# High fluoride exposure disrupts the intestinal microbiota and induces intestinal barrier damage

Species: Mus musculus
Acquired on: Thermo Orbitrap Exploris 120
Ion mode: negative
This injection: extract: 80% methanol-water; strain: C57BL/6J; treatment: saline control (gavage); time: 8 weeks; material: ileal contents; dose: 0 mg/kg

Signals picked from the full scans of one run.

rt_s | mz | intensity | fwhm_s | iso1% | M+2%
32 | 700.8842 | 7.2e5 | 2 | - | -
32 | 858.8362 | 6.8e5 | 2 | - | -
32 | 540.8976 | 6.6e5 | 2 | - | -
32 | 895.8390 | 6.5e5 | 2 | 65 | -
32 | 545.4112 | 6.3e5 | 2 | - | -
32 | 306.9069 | 6.2e5 | 4 | - | -
32 | 595.8921 | 6.2e5 | 2 | - | -
32 | 838.3507 | 6.1e5 | 2 | 95 | -
32 | 958.8391 | 6.1e5 | 3 | 67 | -
32 | 717.8622 | 5.8e5 | 2 | - | -
32 | 551.9000 | 5.6e5 | 2 | - | -
32 | 815.8643 | 5.4e5 | 2 | - | -
32 | 615.3997 | 5.4e5 | 2 | - | -
32 | 908.8373 | 5.3e5 | 2 | 155 | -
32 | 965.8286 | 4.9e5 | 2 | 108 | -
32 | 623.3880 | 4.9e5 | 2 | - | -
32 | 794.3584 | 4.9e5 | 2 | - | -
32 | 916.8265 | 4.8e5 | 3 | 88 | -
32 | 850.8485 | 4.8e5 | 1 | 98 | -
32 | 723.3717 | 4.7e5 | 2 | 121 | -
32 | 652.8818 | 4.7e5 | 2 | 97 | -
32 | 894.8372 | 4.7e5 | 2 | - | -
32 | 506.9149 | 4.7e5 | 2 | - | -
32 | 829.8616 | 4.7e5 | 1 | 108 | -
32 | 767.3643 | 4.5e5 | 2 | 64 | -
32 | 887.3513 | 4.1e5 | 2 | 139 | -
32 | 929.8446 | 4.1e5 | 2 | - | -
32 | 898.8304 | 3.9e5 | 2 | - | -
32 | 972.8144 | 3.9e5 | 2 | - | -
32 | 758.8738 | 3.8e5 | 2 | 90 | -
32 | 630.8761 | 1.9e6 | 3 | - | -
32 | 745.8566 | 1.6e6 | 2 | - | -
32 | 744.8558 | 1.5e6 | 2 | - | -
32 | 631.8766 | 1.5e6 | 2 | - | -
32 | 632.8747 | 1.4e6 | 3 | 48 | 30
32 | 688.8662 | 1.2e6 | 2 | 45 | -
32 | 794.8580 | 9.9e5 | 2 | 98 | -
32 | 623.8869 | 9.1e5 | 1 | 68 | -
32 | 610.3898 | 8.1e5 | 1 | 74 | -
32 | 596.3927 | 8.0e5 | 2 | 92 | -
